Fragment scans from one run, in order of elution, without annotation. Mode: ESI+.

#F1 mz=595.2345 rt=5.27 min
161.0123:15 182.9973:10 201.0091:13 219.0204:13 224.9725:5 228.9625:4 240.9693:10 242.9912:8 246.9618:9 264.9698:29 282.9794:74 295.1926:14 300.9908:100 301.9926:8 313.2066:24 314.2043:7 331.2132:30 332.2168:10 357.0152:7 369.2295:20 375.0277:17 387.2502:6 467.2030:9 535.2275:10 577.2310:7

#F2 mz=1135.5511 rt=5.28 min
230.9946:4 341.0529:5 353.2650:100 354.2675:19 579.2797:94 580.2827:25 581.2804:10

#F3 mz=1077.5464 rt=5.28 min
184.0721:9 191.0007:5 239.2358:26 257.2473:5 313.2724:22 314.2738:5 520.3397:17 521.3464:8 539.2879:100 540.2891:34 541.2935:8

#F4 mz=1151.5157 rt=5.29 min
595.2443:100 596.2509:28 597.2462:9 613.2540:14

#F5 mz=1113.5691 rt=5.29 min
109.1004:5 239.2365:60 240.2393:10 257.2484:8 313.2737:100 314.2762:18 331.2836:43 332.2885:10 539.2874:12

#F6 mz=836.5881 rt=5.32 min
91.0441:12 93.0631:13 109.1002:19 114.0905:19 126.1226:12 133.0988:15 135.1157:22 147.1163:35 149.1268:13 157.1008:22 159.1122:11 184.0358:12 185.1384:11 199.1450:12 213.1658:10 253.1922:100 254.1954:30 261.2273:17 289.1777:11 374.0764:10 598.4423:10 818.6031:26 819.5951:23

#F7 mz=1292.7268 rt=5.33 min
144.1371:16 145.0471:35 253.1954:67 254.1955:27 269.1918:11 378.3221:21 396.3230:100 397.3216:29 405.2742:17 414.3357:43 415.3394:23 735.3976:10 836.5978:23 837.6001:18

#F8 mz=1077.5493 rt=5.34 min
190.9984:7 239.2348:19 313.2729:19 314.2777:6 539.2892:100 540.2900:21 541.2924:10 595.2454:5

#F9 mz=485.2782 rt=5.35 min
85.0993:5 95.0832:6 123.1139:4 155.0113:10 239.2328:8 257.2496:14 311.2562:14 312.2517:4 313.2732:100 314.2798:20

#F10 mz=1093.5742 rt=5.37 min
190.9987:5 239.2357:21 313.2735:8 537.3022:100 538.3049:29 539.2885:80 540.2914:15

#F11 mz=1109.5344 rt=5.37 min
239.2349:7 313.2734:16 331.2859:6 595.2454:100 596.2485:27 597.2465:12 613.2522:8 614.2627:6

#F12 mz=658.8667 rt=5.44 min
95.0858:3 114.0905:3 115.0382:5 124.1109:3 126.1261:3 127.0362:3 133.1028:4 145.0478:4 147.1167:4 149.1325:4 161.1309:16 162.1320:4 165.1274:3 255.2132:7 261.2201:3 273.2186:3 376.9862:3 416.3516:24 417.3526:11 479.1360:5 587.3171:7 587.8244:3 601.2615:7 602.2695:3 649.8631:7 650.3713:7 650.8771:6 658.8763:100

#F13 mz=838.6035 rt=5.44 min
114.0905:29 121.1023:5 124.1123:6 126.1260:5 127.1108:7 133.0980:6 144.1384:5 145.0993:5 147.1172:9 159.1182:8 161.1319:21 173.1342:6 187.1476:6 213.1623:4 255.2093:100 256.2135:20 261.2191:18 273.2235:6 405.2625:4 423.2755:7 595.2407:5 695.4865:11 696.4891:7 820.6069:35 821.6216:15 822.6074:7

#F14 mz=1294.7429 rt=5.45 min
114.0871:6 115.0383:12 127.0366:9 133.0483:9 144.1372:9 145.0468:13 161.1328:9 163.0572:6 255.2102:43 256.2100:14 261.2224:14 262.2241:10 273.2212:30 369.2421:9 387.2545:12 398.3440:38 399.3445:14 405.2664:20 416.3514:100 417.3550:29 423.2713:25 424.2833:6 601.2648:7 695.4783:7 838.6215:39 839.6294:23 1276.7518:8 1277.7528:6

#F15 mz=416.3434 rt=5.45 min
96.0785:4 107.0829:7 109.0999:4 119.0852:4 121.0996:6 124.1087:7 126.1290:8 135.1156:9 145.1023:8 147.1166:17 149.1317:5 151.1125:6 159.1170:6 161.1313:100 162.1334:6 173.1347:6 213.1636:6 255.2115:49 256.2124:16 273.2208:71 274.2223:15 349.1629:4 398.3409:38 399.3432:16

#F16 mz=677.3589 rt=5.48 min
109.1045:4 177.1325:6 288.9964:5 293.0490:8 311.0689:5 347.0947:7 347.1721:11 347.6723:9 395.2965:4 416.3491:9 515.3206:100 516.3257:26 593.3382:5

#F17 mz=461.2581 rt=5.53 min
81.0699:16 93.0676:12 95.0818:14 97.0641:9 98.9827:26 107.0841:25 110.1025:7 121.1007:18 123.0416:6 123.1150:10 127.0150:12 131.0861:16 133.0976:15 136.1183:7 147.1195:6 149.1307:13 155.0093:25 161.1368:7 163.1491:11 175.1498:6 183.0408:27 201.0525:19 201.1651:8 261.2239:11 262.2249:11 285.1073:6 335.2581:100 336.2564:26

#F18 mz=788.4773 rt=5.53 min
184.0722:100 237.1488:34 271.1728:33 292.1959:95 325.0858:33 335.2592:55 465.1486:32 471.1796:55 505.2222:47 601.2917:38 693.3503:38

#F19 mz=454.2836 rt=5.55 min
109.0999:6 155.0068:5 239.2340:5 282.2792:14 283.2827:8 313.2743:100 314.2771:19

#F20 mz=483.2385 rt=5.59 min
95.0784:8 107.0838:7 117.0720:5 121.0994:7 122.1079:7 123.1123:6 131.0856:8 133.0984:13 134.1019:6 135.1161:15 147.1152:12 148.9969:100 181.0809:5 182.9705:7 187.1392:5 205.0410:5 213.9555:5 223.0333:14 335.2585:68 336.2625:17 357.2425:19 359.2381:6 375.2420:7

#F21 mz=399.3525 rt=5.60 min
115.9591:18 116.9705:5 117.9546:4 118.9689:7 133.9711:26 148.9591:4 151.9803:12 159.9655:6 179.0652:4 185.1378:4 185.9445:6 209.0771:4 221.1904:5 229.9200:5 234.0511:5 247.9326:10 254.9248:4 296.2943:100 297.2928:22 311.9172:4 311.9484:6 318.9865:4 337.2152:4 339.2210:9 353.9455:4 355.9524:5 375.9637:7 379.3136:5

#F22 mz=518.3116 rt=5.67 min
104.1047:32 146.9807:25 184.0719:12 185.0772:5 185.1351:4 190.1245:5 199.0323:8 205.0538:5 239.2352:6 313.2726:17 314.2747:6 334.9617:7 459.2465:100 460.2557:17 461.2499:4 500.3438:5

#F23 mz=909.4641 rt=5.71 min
99.0445:10 193.1233:10 251.1156:10 251.1343:11 285.1023:28 323.2334:11 335.1610:10 335.2570:21 347.0854:11 357.1447:12 416.3454:12 454.1487:10 463.2235:17 473.2068:10 551.1678:12 631.2535:32 681.3470:100 682.3529:16 747.4344:25 749.4501:10 874.3774:11 906.6140:10

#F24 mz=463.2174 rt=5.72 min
95.0819:8 98.9829:20 107.0824:8 109.1018:6 121.0994:11 127.0137:10 135.1212:5 145.1015:7 149.1306:5 155.0087:27 183.0400:23 197.0827:6 201.0541:8 215.0609:5 223.0626:5 249.0817:9 267.0583:6 267.0885:34 268.0946:6 285.0980:100 286.1087:13 308.1150:5 317.1796:6 324.1199:5 335.1881:5 335.2602:35 336.2611:11 397.1081:5

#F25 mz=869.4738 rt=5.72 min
97.0312:8 127.0390:7 135.1147:8 145.0502:7 153.1270:8 193.1227:40 194.1264:8 211.1334:79 212.1392:14 219.1748:8 235.1368:7 261.2221:24 267.1594:22 283.1309:7 285.1706:27 286.1729:8 335.2560:100 336.2600:32 337.2681:7 355.1805:8 429.2119:27 430.2142:12 527.3819:12 545.3803:77 546.3879:24 653.3998:7 689.4248:25 690.4268:16

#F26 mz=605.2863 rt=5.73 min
139.0691:7 152.1484:5 195.0970:9 231.9928:5 249.0029:12 282.9737:5 288.1886:5 317.1724:5 322.2146:8 327.0634:5 339.2312:7 339.2939:7 341.2437:5 379.2378:6 379.2799:100 380.2863:22 473.2047:5 605.2801:9

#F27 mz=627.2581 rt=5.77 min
81.0302:4 119.0838:5 179.9992:4 270.9981:8 275.1248:4 289.9477:6 307.9337:6 308.1030:4 331.9415:6 335.9477:7 345.0274:4 353.9592:6 395.9745:9 540.0049:6 541.0172:6 542.0101:7 543.0124:5 560.0328:6 622.0353:8 623.0203:7 623.9713:9 624.0353:100 625.0322:23 625.2491:5

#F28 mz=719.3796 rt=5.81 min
93.0749:4 107.0500:4 109.1025:5 113.0918:5 121.1021:8 135.1129:5 145.0478:4 193.1223:8 203.0224:4 239.0870:4 243.0793:5 251.1286:7 285.1691:6 307.2222:7 328.1704:4 335.1390:6 335.1820:6 335.2102:6 469.2030:36 469.2852:9 470.2049:10 491.2598:100 492.2676:25 493.2581:8 557.3411:6 558.3450:4 717.3820:6 717.4388:4

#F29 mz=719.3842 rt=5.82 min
193.1212:5 251.1256:12 285.1003:11 307.2270:8 469.2065:30 469.2756:5 470.2066:9 491.2610:100 492.2650:26 493.2652:5 557.3455:8

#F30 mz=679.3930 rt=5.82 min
93.0682:9 119.0805:6 121.0999:17 135.1160:7 145.1000:6 147.1172:18 157.1008:7 175.1126:8 185.1313:6 193.1202:73 194.1240:12 211.1323:100 212.1378:13 215.1771:11 229.1389:7 233.1900:13 267.0879:10 267.1576:12 285.1003:26 285.1688:30 307.2259:99 308.2306:15 355.1721:8 429.2104:11 499.3350:7 517.3533:51 518.3546:21 661.3977:11

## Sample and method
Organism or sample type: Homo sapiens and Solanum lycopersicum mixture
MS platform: maXis
Study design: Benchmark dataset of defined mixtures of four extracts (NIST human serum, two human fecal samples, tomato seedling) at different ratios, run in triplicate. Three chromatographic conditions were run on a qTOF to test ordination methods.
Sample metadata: extract: 70/30 methanol/water, SPE Oasis HLB; material: mixture of human serum (NIST SRM 1950), human fecal extracts and tomato seedling extract; serum percent: 0
Title: Gradient benchmark dataset for ordination methods (q-TOF data only)
MassIVE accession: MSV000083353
